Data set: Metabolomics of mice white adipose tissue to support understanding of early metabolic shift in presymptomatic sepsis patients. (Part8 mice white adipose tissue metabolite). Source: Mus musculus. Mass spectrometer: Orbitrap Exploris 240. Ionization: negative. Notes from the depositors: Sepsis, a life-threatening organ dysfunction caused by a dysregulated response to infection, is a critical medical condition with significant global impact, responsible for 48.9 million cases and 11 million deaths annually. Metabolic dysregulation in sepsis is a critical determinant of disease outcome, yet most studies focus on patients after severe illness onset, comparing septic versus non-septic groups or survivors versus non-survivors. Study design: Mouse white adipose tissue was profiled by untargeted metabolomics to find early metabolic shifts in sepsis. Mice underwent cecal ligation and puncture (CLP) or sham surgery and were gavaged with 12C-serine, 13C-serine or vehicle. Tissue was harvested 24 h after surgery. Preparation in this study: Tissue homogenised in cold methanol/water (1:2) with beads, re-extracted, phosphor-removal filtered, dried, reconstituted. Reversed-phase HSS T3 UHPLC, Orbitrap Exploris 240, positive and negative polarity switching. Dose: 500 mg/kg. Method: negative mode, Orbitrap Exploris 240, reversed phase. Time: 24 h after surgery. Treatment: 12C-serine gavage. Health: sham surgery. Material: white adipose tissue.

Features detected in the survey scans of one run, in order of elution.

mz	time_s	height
157.863	836	3.2e4
369.878	836	3.0e4
259.872	836	3.0e4
220.945	836	3.0e4
112.988	836	2.9e4
342.825	836	2.8e4
223.901	836	1.4e5
204.974	836	3.3e4
171.932	836	2.8e4
557.871	836	2.8e4
538.826	836	2.7e4
747.692	837	6.2e4
793.691	837	4.9e4
221.842	837	3.6e4
102.934	838	8.8e4
624.754	838	4.3e4
451.808	838	3.3e4
321.872	838	3.0e4
432.182	838	2.6e4
522.776	838	4.0e4
214.880	838	3.3e4
256.867	838	3.2e4
612.748	838	3.1e4
202.929	839	3.9e4
340.203	839	3.2e4
556.720	840	3.9e4
333.864	840	3.5e4
418.846	840	3.3e4
582.881	840	3.1e4
592.763	840	2.7e4
384.874	840	4.4e4
535.807	840	3.7e4
778.711	840	3.5e4
667.704	840	2.9e4
616.768	841	4.4e4
327.906	841	3.8e4
246.908	841	3.6e4
119.033	841	3.0e4
477.778	841	2.8e4
204.018	842	4.5e4
147.939	842	3.9e4
187.097	842	3.7e4
250.884	842	3.5e4
302.875	842	3.3e4
238.858	842	3.3e4
463.890	842	3.3e4
208.977	842	2.8e4
372.901	842	4.4e4
328.890	842	3.7e4
206.855	842	3.5e4
394.818	842	3.5e4
172.894	842	3.3e4
187.873	842	3.1e4
308.864	843	4.0e4
156.895	843	3.8e4
102.933	844	6.8e4
292.883	844	3.2e4
669.749	844	4.0e4
159.887	844	4.0e4
257.920	844	3.9e4
325.906	844	3.6e4
344.864	844	3.1e4
186.934	845	4.3e4
162.934	845	3.5e4
790.696	845	3.4e4
214.926	845	2.8e4
261.881	846	3.5e4
136.906	846	3.3e4
678.796	846	3.2e4
222.841	846	3.2e4
397.138	846	3.1e4
165.844	846	5.5e4
201.867	846	5.1e4
142.929	846	4.4e4
244.884	846	3.9e4
192.890	846	3.6e4
128.871	846	3.2e4
165.894	846	2.9e4
131.944	846	2.7e4
290.890	847	4.0e4
488.779	847	3.8e4
606.787	847	3.4e4
199.894	847	3.0e4
230.905	847	2.8e4
538.801	848	4.2e4
672.780	848	4.1e4
154.974	848	4.0e4
533.808	848	2.9e4
570.844	848	2.7e4
102.934	848	7.8e4
557.871	848	3.8e4
450.842	848	3.8e4
136.872	849	3.5e4
204.974	849	3.3e4
337.876	849	3.3e4
494.816	849	3.2e4
206.855	849	3.0e4
262.858	849	2.9e4
236.879	849	2.7e4
288.936	850	4.0e4
